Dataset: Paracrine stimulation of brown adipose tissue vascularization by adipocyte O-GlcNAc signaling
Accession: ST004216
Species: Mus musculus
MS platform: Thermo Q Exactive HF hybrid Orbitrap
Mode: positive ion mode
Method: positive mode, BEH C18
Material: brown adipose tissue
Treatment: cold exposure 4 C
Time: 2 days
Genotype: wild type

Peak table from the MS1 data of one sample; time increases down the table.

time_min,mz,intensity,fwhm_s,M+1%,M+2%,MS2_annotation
1.62,132.1021,1.6e8,5,7,-,
1.62,135.1209,3.4e7,4,1,-,
1.62,89.1154,5.7e6,5,7,-,
1.65,132.1020,1.6e8,4,6,-,
1.66,86.0965,2.4e7,3,-,-,C5H12N+
1.67,172.9773,8.4e6,5,-,-,
1.72,137.0459,5.1e7,12,6,-,
1.72,132.1021,4.0e7,3,-,-,
1.75,269.0881,1.6e7,11,11,1,
1.75,172.9772,1.0e7,12,-,-,
1.76,137.0459,4.3e7,5,0,-,
1.78,141.9588,5.9e6,8,-,-,
2.19,172.9772,1.0e7,23,-,-,
2.29,172.9772,1.0e7,19,5,-,
2.29,141.9588,5.2e6,7,-,-,
2.53,141.9588,5.8e6,11,-,-,
2.56,120.0809,1.1e8,5,8,-,C8H10N+
2.58,103.0543,7.3e6,5,-,-,
2.59,175.1165,1.1e8,5,-,-,
2.61,120.0809,1.4e8,3,10,-,C8H10N+
2.61,167.0896,4.5e7,6,5,-,
2.62,174.1133,1.3e7,6,-,-,
2.63,128.1077,4.4e7,3,0,-,
2.64,166.0863,4.7e8,7,-,-,C9H12NO2+
2.64,120.0808,1.7e8,4,0,-,C8H10N+
2.64,103.0543,1.2e7,2,9,-,
2.66,141.9588,5.7e6,5,4,28,
2.68,163.9769,8.1e6,30,-,-,
2.84,163.9767,8.1e6,5,-,-,
2.93,163.9767,8.5e6,5,-,-,
2.97,172.9772,5.4e6,16,-,-,
3.04,220.1180,2.9e7,4,10,1,pantothenic acid; C9H17NO5 [M+H]+
3.10,247.1289,2.9e7,3,11,1,
3.10,163.9768,9.7e6,10,-,-,
3.16,384.1148,1.7e7,3,15,2,S-N6-succinyladenosine; C14H17N5O8 [M+H]+
3.21,191.0897,7.9e6,2,-,-,
3.21,209.1226,5.9e6,2,-,-,
3.23,163.9768,1.2e7,8,3,1,
3.23,141.9588,5.7e6,5,3,-,
3.24,210.1285,2.9e8,3,13,1,
3.24,192.0959,9.0e7,3,6,6,
3.24,193.1019,3.8e7,3,14,1,
3.24,191.0898,2.1e7,3,3,2,
3.24,172.9772,5.4e6,28,-,-,
3.25,209.1226,2.2e7,3,8,11,
3.28,205.0973,1.4e8,3,13,1,C11H13N2O2+
3.28,188.0708,8.2e7,3,12,1,
3.28,141.9588,5.9e6,4,-,-,
3.29,163.9768,1.2e7,8,-,-,
3.49,281.1130,1.0e7,3,14,-,Asp-Phe; C13H16N2O5 [M+H]+
3.51,163.9767,1.0e7,12,-,-,
3.64,114.0915,5.2e6,2,7,-,
3.68,163.9768,1.1e7,7,-,-,
3.71,163.9768,1.1e7,3,-,-,
3.84,163.9767,1.1e7,4,-,-,
3.97,163.9768,1.1e7,10,-,-,
4.22,163.9768,1.1e7,10,-,-,
4.32,457.2660,7.5e6,4,24,3,C21H37N4O7+
4.32,149.0236,5.2e6,4,-,-,
4.35,377.1455,6.0e6,3,18,2,Riboflavin; C17H20N4O6 [M+H]+
4.35,149.0235,5.8e6,4,9,1,
4.44,163.9768,9.9e6,7,-,-,
4.74,163.9768,9.9e6,10,-,-,
4.76,172.1334,6.5e6,5,10,-,
4.85,163.9768,9.1e6,3,-,-,
4.92,163.9768,9.2e6,8,-,-,
5.37,109.1013,1.1e8,3,8,-,C8H13+
5.37,167.1044,4.9e7,3,9,-,
5.37,127.1119,2.0e7,4,8,-,C8H15O+
5.37,145.1225,8.0e6,3,9,-,
5.38,110.1046,9.9e6,2,4,-,
5.49,163.9768,7.7e6,4,-,-,
5.54,218.2116,6.2e6,3,12,-,
5.56,163.9768,7.8e6,23,-,-,
5.66,243.0878,6.2e6,3,13,-,lumichrome; C12H10N4O2 [M+H]+
5.71,163.0607,8.1e6,11,6,7,
5.94,163.9768,6.6e6,2,-,-,
6.00,163.9768,6.4e6,14,-,-,
6.13,139.1119,1.4e7,3,10,-,Isophorone; C9H14O [M+H]+
6.24,163.9768,5.8e6,11,-,-,
6.32,264.2321,8.7e6,4,19,1,C17H30NO+
6.39,163.9767,5.4e6,4,-,-,
6.49,183.1357,1.8e7,4,10,-,
6.55,84.9598,5.2e6,5,-,-,
6.64,84.9598,5.2e6,4,-,-,
6.75,246.2428,8.4e6,3,16,1,C14H32NO2+
6.75,84.9598,5.6e6,3,-,-,
6.78,135.0805,6.2e6,4,10,-,C9H11O+
6.80,84.9598,5.4e6,6,-,-,
6.83,261.1096,5.7e6,4,15,-,
6.85,84.9598,5.3e6,4,-,-,
6.91,84.9598,5.5e6,5,-,-,
6.95,84.9598,5.4e6,4,-,-,
7.04,84.9597,5.6e6,3,-,-,
7.10,158.1540,7.1e6,3,11,-,C9H20NO+
7.13,244.1907,5.8e6,4,14,-,C13H26NO3+
7.19,228.1958,1.5e7,4,14,-,
7.23,73.0648,5.8e6,6,-,-,
7.28,84.9598,5.4e6,4,-,-,
7.33,84.9598,5.6e6,5,-,-,
7.36,387.1800,8.2e7,3,25,3,C22H27O6+
7.36,404.2067,4.4e7,3,23,3,C22H30NO6+
7.36,409.1620,2.3e7,3,24,3,
7.36,432.2381,6.9e6,4,24,3,
7.40,84.9598,5.6e6,2,-,-,
7.44,84.9598,5.5e6,4,-,-,
7.55,84.9598,6.3e6,10,-,-,
7.56,274.2743,4.0e8,3,18,1,
7.57,318.3005,1.3e7,3,21,2,
7.58,141.9588,5.5e6,16,-,-,
7.59,311.1851,1.1e7,3,18,-,
7.59,300.1990,7.7e6,3,16,5,C16H30NO2S+
7.65,230.2477,1.2e7,3,16,1,
7.65,84.9597,5.6e6,3,-,-,
7.71,186.2218,1.0e7,4,13,-,C12H28N+
7.72,84.9597,6.1e6,6,-,-,
7.74,272.2581,5.1e7,4,18,1,
7.75,195.1017,1.1e7,3,13,-,
7.80,258.2425,4.5e7,3,16,1,
7.82,84.9598,6.2e6,5,-,-,
7.89,415.2112,6.1e7,3,27,4,
7.89,432.2379,3.6e7,3,26,3,
7.89,437.1932,2.1e7,4,26,3,
7.89,149.0962,1.2e7,2,13,-,C10H13O+
7.89,460.2693,6.3e6,4,29,4,C26H38NO6+
7.90,172.1697,1.6e7,3,11,-,
7.91,302.2146,7.7e6,3,17,4,C16H32NO2S+
7.98,228.1958,9.7e6,2,14,-,
8.08,279.1015,2.8e7,3,20,2,C18H15O3+
8.08,325.1433,1.3e7,3,23,2,C20H21O4+
8.08,347.1253,1.1e7,3,21,2,
8.09,415.2116,8.1e6,3,27,4,
8.12,84.9598,6.4e6,19,-,-,
8.14,302.3051,2.4e7,3,19,1,
8.14,73.0649,5.3e6,9,-,-,
8.15,318.2413,7.1e8,3,20,2,
8.15,340.2234,1.0e8,3,19,2,
8.15,317.2385,1.1e7,3,-,-,
8.15,635.4762,7.9e6,2,47,8,
8.15,363.2995,6.0e6,3,22,-,
8.15,79.5590,5.9e6,3,-,-,
8.18,73.0649,5.4e6,3,-,-,
8.23,241.1775,1.3e7,3,14,-,
8.23,183.1358,7.6e6,3,10,-,
8.28,235.1693,1.6e7,3,17,1,C15H23O2+
8.29,277.1797,6.6e6,3,18,-,C17H25O3+
8.32,186.1855,6.9e6,3,12,-,
8.34,296.2218,7.4e6,3,18,-,
8.34,84.9598,5.9e6,3,-,-,
8.34,73.0649,5.8e6,4,-,-,
8.35,249.1849,5.7e6,3,18,-,C16H25O2+
8.43,163.0755,2.8e7,3,11,1,C10H11O2+
8.43,365.1357,2.0e7,3,21,2,
8.43,343.1538,1.1e7,3,22,2,
8.43,73.0649,7.1e6,7,-,-,
8.43,84.9598,6.1e6,8,-,-,
8.43,360.1804,5.4e6,3,22,2,
8.46,263.1617,7.3e6,3,14,-,
8.47,191.0857,6.7e6,3,16,-,
8.53,149.0235,3.0e7,2,9,-,
8.53,279.1591,7.0e7,3,18,1,C16H23O4+
8.53,337.2348,4.2e7,3,19,2,
8.53,332.2795,3.5e7,3,21,1,C18H38NO4+
8.53,315.2529,2.5e7,3,20,2,
8.53,279.2318,2.2e7,3,20,2,
8.53,297.2424,2.0e7,3,20,2,C18H33O3+
8.56,330.3366,1.2e7,3,21,2,C20H44NO2+
8.56,73.0649,8.7e6,5,-,-,
8.60,279.1591,9.3e7,3,18,1,
8.60,301.1410,4.8e7,3,18,1,C16H22NaO4+
8.60,205.0863,2.0e7,3,13,-,C12H13O3+
8.60,424.3424,1.3e7,2,29,3,C25H46NO4+
8.60,87.0806,7.6e6,18,-,-,
8.61,149.0236,7.4e7,3,9,1,
8.61,280.2635,1.2e7,5,19,-,
8.61,229.1412,6.0e6,12,-,-,
8.62,320.2560,5.2e6,5,20,-,C18H35NNaO2+
8.64,229.1412,5.2e6,3,-,-,
8.66,73.0649,9.8e6,3,-,-,
8.67,222.1830,6.6e6,3,12,-,
8.67,116.9861,5.6e6,14,-,-,
8.68,296.2583,2.3e7,5,19,2,C18H34NO2+
8.68,318.2403,1.1e7,6,19,-,C18H33NNaO2+
8.68,84.9598,6.6e6,14,-,-,
8.68,229.1412,5.7e6,5,-,-,
8.70,73.0649,1.1e7,6,-,-,
8.75,280.2634,1.3e7,3,19,2,
8.75,320.2559,5.5e6,3,20,-,
8.76,301.2161,5.8e6,3,22,-,
8.77,229.1412,5.5e6,3,-,-,
8.79,87.0806,1.2e7,10,-,-,
8.79,265.1774,6.3e6,3,15,-,C14H26NaO3+
8.82,310.2376,5.3e6,2,19,-,
8.83,75.0442,5.3e6,4,-,-,
8.84,73.0649,1.3e7,4,-,-,
8.85,279.2316,3.8e7,3,19,1,
8.85,319.2241,8.6e6,3,19,1,
8.85,229.1411,5.7e6,3,-,-,
8.86,73.0649,1.3e7,2,-,-,
8.88,309.2035,9.2e6,3,17,-,
8.88,199.1695,8.1e6,3,13,-,C12H23O2+
8.88,358.3678,6.1e6,2,24,-,C22H48NO2+
8.89,73.0649,1.3e7,3,-,-,
8.89,116.9860,5.9e6,7,-,-,
8.90,87.0805,1.5e7,9,-,-,
8.91,84.9598,6.5e6,6,-,-,
8.93,226.2167,5.5e6,3,15,-,C14H28NO+
8.98,75.0442,6.2e6,9,-,-,
8.99,303.2317,1.6e7,2,21,2,
8.99,343.2243,5.2e6,2,25,-,
9.02,298.2740,6.2e6,4,19,2,C18H36NO2+
9.02,280.2635,5.2e6,3,20,-,
9.03,73.0649,1.7e7,11,-,-,
9.03,75.0442,6.6e6,3,-,-,
9.03,116.9861,5.6e6,5,-,-,
9.05,73.0649,1.5e7,2,-,-,
9.07,87.0806,1.9e7,12,-,-,
9.07,75.0442,6.3e6,3,-,-,
9.09,542.3251,7.9e6,3,31,5,LPC 20:5; C28H48NO7P [M+H]+
9.11,518.3249,7.7e6,4,28,5,LPC 18:3; C26H48NO7P [M+H]+
9.12,500.2778,1.7e7,3,27,4,LPE 20:5; C25H42NO7P [M+H]+
9.13,229.1412,7.3e6,18,-,-,
9.13,476.2776,5.6e6,3,25,4,LPE 18:3; C23H42NO7P [M+H]+
9.14,84.9598,6.6e6,6,-,-,
9.14,116.9861,5.4e6,7,-,-,
9.17,87.0806,2.2e7,3,-,-,
9.17,73.0649,1.7e7,3,-,-,
9.17,252.2323,1.5e7,6,18,1,
9.17,274.2142,6.3e6,5,17,-,
9.20,494.3247,8.6e6,3,26,4,
9.21,452.2774,8.7e6,3,22,3,LPE 16:1; C21H42NO7P [M+H]+
9.21,568.3401,7.9e6,2,33,7,LPC 22:6; C30H50NO7P [M+H]+
9.23,228.2323,3.5e7,3,15,1,C14H29NO [M+H]+
9.23,544.3406,9.2e6,3,30,6,LPC 20:4; C28H50NO7P [M+H]+
9.23,282.6235,5.4e6,3,27,-,
9.24,520.3403,1.5e8,2,29,5,LPC 18:2; C26H50NO7P [M+H]+
9.24,526.2935,4.0e7,3,30,5,LPE 22:6; C27H44NO7P [M+H]+
9.24,73.0649,1.9e7,6,-,-,
9.24,279.6470,1.7e7,3,26,-,
9.24,542.3226,1.4e7,3,29,4,
9.24,172.1334,1.0e7,3,10,2,
9.24,287.6330,6.2e6,3,29,-,
9.25,502.2935,2.5e7,2,28,4,
9.26,478.2932,3.3e7,3,24,3,
9.26,73.0649,2.1e7,4,-,-,
9.27,258.6236,5.5e6,3,27,-,
9.28,101.0962,7.5e6,9,-,-,
9.29,303.6470,9.5e6,2,36,-,
9.29,590.3223,6.6e6,2,31,6,
9.30,568.3400,5.4e7,3,32,6,LPC 22:6; C30H50NO7P [M+H]+
9.31,526.2934,1.9e8,3,31,5,LPE 22:6; C27H44NO7P [M+H]+
9.31,544.3406,7.0e7,3,31,6,LPC 20:4; C28H50NO7P [M+H]+
9.31,282.6235,1.5e7,2,29,-,
9.31,548.2757,1.2e7,3,29,11,C27H44NNaO7P+
9.31,290.6095,6.0e6,2,34,-,
9.32,172.1334,6.7e6,6,10,-,
9.33,520.3403,5.2e8,3,29,5,
9.33,502.2937,8.2e7,3,29,4,
9.33,542.3227,2.7e7,3,29,4,
9.33,1039.6742,1.6e7,3,52,16,
9.33,279.6470,1.6e7,4,31,-,
9.33,287.6331,8.9e6,4,33,-,
9.33,297.2425,6.2e6,3,19,-,C18H33O3+
9.33,288.6333,5.3e6,3,21,-,
9.33,539.3142,5.3e6,3,62,-,
9.34,73.0649,2.1e7,5,-,-,
9.35,254.2479,9.1e7,5,18,1,
9.35,75.0442,9.7e6,16,-,-,
9.36,478.2932,1.7e8,2,25,4,
9.36,500.2754,1.1e7,3,27,-,
9.36,258.6235,1.1e7,2,25,-,
9.37,278.2479,1.4e7,9,21,2,C18H32NO+
9.37,266.6097,5.2e6,3,28,-,
9.38,325.2349,5.9e6,2,19,-,
9.39,73.0649,2.1e7,4,-,-,
9.40,276.2298,1.1e7,5,17,1,
9.41,496.3404,2.4e7,3,27,4,C24H51NO7P+
9.41,101.0963,7.6e6,6,-,-,
9.43,84.9598,6.6e6,7,-,-,
9.43,116.9860,5.5e6,14,2,-,
9.44,141.9588,5.7e6,3,-,-,
9.45,324.2895,6.2e6,2,18,-,C20H38NO2+
9.47,546.3561,1.4e7,2,29,5,LPC 20:3; C28H52NO7P [M+H]+
9.47,307.1352,6.5e6,3,14,53,
9.47,291.1629,5.2e6,3,17,13,
9.48,522.3560,1.5e7,3,27,3,LPC 18:1; C26H52NO7P [M+H]+
9.49,504.3090,5.6e6,2,26,-,LPE 20:3; C25H46NO7P [M+H]+
9.50,496.3401,1.6e8,3,27,4,LPC 16:0; C24H50NO7P [M+H]+
9.50,518.3222,2.0e7,3,27,4,LPC 16:0; C24H50NO7P [M+Na]+
9.51,267.6469,6.8e6,3,26,-,
9.53,280.2631,7.0e8,7,20,2,C18H34NO+
9.53,263.2369,4.0e7,7,18,2,C18H31O+
9.53,454.2929,2.5e7,2,24,-,LPE 16:0; C21H44NO7P [M+H]+
9.53,355.2841,9.4e6,2,21,-,MG 18:2; C21H38O4 [M+H]+
9.53,245.2264,6.9e6,9,20,-,C18H29+
9.53,70.0646,5.5e6,2,-,-,
9.53,302.2451,2.4e8,4,19,2,
9.53,87.0805,4.0e7,5,-,-,
9.53,559.5197,3.3e7,4,39,7,C36H67N2O2+
9.53,70.0647,5.5e6,6,-,-,
9.54,229.1411,1.1e7,14,-,-,
9.55,268.2634,9.1e6,3,18,-,C17H34NO+
9.57,522.3559,1.0e8,3,29,5,LPC 18:1; C26H52NO7P [M+H]+
9.57,73.0649,2.8e7,13,-,-,
9.57,303.2317,1.9e7,3,20,-,
9.57,280.6546,5.6e6,3,29,-,
9.57,288.6407,5.3e6,3,28,-,
9.58,544.3381,2.2e7,4,26,5,LPC 18:1; C26H52NO7P [M+Na]+
9.58,325.2136,9.7e6,3,18,-,
9.58,320.2583,7.2e6,3,20,-,
9.59,355.2840,6.6e7,3,22,2,MG 18:2; C21H38O4 [M+H]+
9.59,372.3107,6.4e7,3,22,2,MG 18:2; C21H38O4 [M+NH4]+
9.59,337.2735,1.5e7,3,23,2,C21H37O3+
9.60,377.2659,1.7e8,3,23,2,
9.60,480.3087,5.5e7,3,25,4,LPE 18:1; C23H46NO7P [M+H]+
9.61,279.2318,5.6e7,3,18,1,C18H31O2+
9.61,87.0805,4.0e7,4,-,-,
9.61,296.2583,8.3e6,3,20,-,C18H34NO2+
9.61,301.2137,1.5e7,3,19,-,
9.61,333.1510,1.1e7,3,18,45,
9.61,317.1787,7.4e6,3,23,2,
9.61,150.1126,7.2e6,4,-,-,
9.64,75.0442,1.2e7,8,-,-,
9.65,256.2634,3.1e8,3,18,1,
9.65,278.2453,9.6e7,3,17,1,
9.65,511.5204,1.1e7,2,33,-,C32H67N2O2+
9.65,533.5026,5.8e6,2,32,-,C32H66N2NaO2+
9.66,438.2980,1.6e7,3,22,2,LPE O-16:1; C21H44NO6P [M+H]+
9.66,229.1412,1.2e7,12,11,-,
9.67,73.0649,2.5e7,4,-,-,
9.69,353.2660,5.2e7,2,20,-,
9.69,87.0806,4.6e7,8,-,-,
9.69,73.0649,3.0e7,4,-,-,
9.69,313.2735,1.5e7,2,22,-,C19H37O3+
9.69,75.0442,1.2e7,4,-,-,
9.69,101.0962,1.2e7,19,-,-,
9.69,331.2841,1.2e7,2,-,-,
9.69,309.1509,7.1e6,3,16,39,
9.70,293.1787,7.2e6,3,20,-,
9.70,255.2320,6.6e6,3,14,-,C16H31O2+
9.71,304.2609,5.4e8,4,20,2,
9.71,70.5685,1.1e7,2,-,-,
9.71,320.2350,8.5e6,4,20,5,
9.72,282.2789,1.4e9,4,20,2,
9.72,563.5514,3.1e8,3,39,7,C36H71N2O2+
9.72,585.5335,3.7e7,3,38,7,C36H70N2NaO2+
9.72,265.2527,1.3e7,7,19,-,C18H33O+
9.72,70.5685,1.2e7,5,-,-,
9.72,70.5692,8.6e6,4,-,-,
9.72,327.3369,7.5e6,6,22,-,
9.72,464.3141,7.4e6,2,21,-,C23H47NO6P+
9.73,329.2475,5.3e7,3,24,3,C22H33O2+
9.74,346.2741,3.2e7,3,23,3,
9.74,351.2295,2.6e7,3,23,2,
9.75,353.2661,1.3e8,3,22,2,
9.75,331.2842,4.4e7,3,21,2,
9.75,524.3719,2.4e7,2,23,4,LPC 18:0; C26H54NO7P [M+H]+
9.75,348.3108,1.6e7,3,23,-,C19H42NO4+
9.75,313.2736,1.6e7,3,20,-,C19H37O3+
9.75,634.5383,8.3e6,3,41,8,
9.77,305.2474,4.1e7,2,22,-,
9.77,327.2292,1.6e7,3,19,-,
9.77,322.2739,6.8e6,2,24,-,C20H36NO2+
9.78,308.2793,7.7e6,2,-,-,
9.79,258.2427,5.7e6,22,-,-,
9.79,73.0649,2.4e7,4,-,-,
9.79,335.1667,2.0e7,4,16,47,
9.79,319.1943,8.9e6,5,20,2,
9.79,599.4353,6.1e6,3,37,7,
9.79,334.1698,5.2e6,4,18,62,
9.80,379.2816,3.0e8,2,23,2,
9.80,357.2998,7.2e7,2,23,2,MG 18:1; C21H40O4 [M+H]+
9.80,374.3264,6.6e7,2,24,2,C21H44NO4+
9.80,281.2475,5.9e7,3,20,2,C18H33O2+
9.80,339.2892,2.2e7,2,22,2,
9.80,263.2369,2.1e7,3,19,2,C18H31O+
9.80,303.2293,2.0e7,2,19,-,
9.80,256.2635,1.4e7,4,18,-,
9.80,150.1127,9.4e6,13,-,-,
9.80,298.2740,7.1e6,3,21,-,
9.80,280.2635,7.1e6,4,19,-,
9.81,308.2946,5.9e6,4,19,-,
9.82,228.1959,6.2e7,2,14,-,
9.82,408.3084,1.4e7,2,23,-,
9.82,421.7828,6.3e6,3,49,-,
9.83,524.3716,2.4e8,3,29,5,LPC 18:0; C26H54NO7P [M+H]+
9.83,546.3538,1.6e8,2,29,5,C26H54NNaO7P+
9.84,87.0805,4.4e7,6,-,-,
9.84,73.0649,2.8e7,3,-,-,
9.84,101.0962,1.2e7,6,-,-,
9.84,75.0442,1.2e7,7,-,-,
9.85,353.2450,1.4e7,3,21,-,
9.85,482.3246,1.4e7,3,24,4,
9.85,348.2896,1.2e7,3,24,-,C22H38NO2+
9.85,229.1411,1.2e7,3,-,-,
9.85,331.2631,1.2e7,3,24,-,
9.87,73.0649,2.7e7,3,-,-,
9.87,433.2851,1.5e7,3,31,5,
9.87,75.0442,1.1e7,4,-,-,
9.89,87.0806,4.3e7,2,-,-,
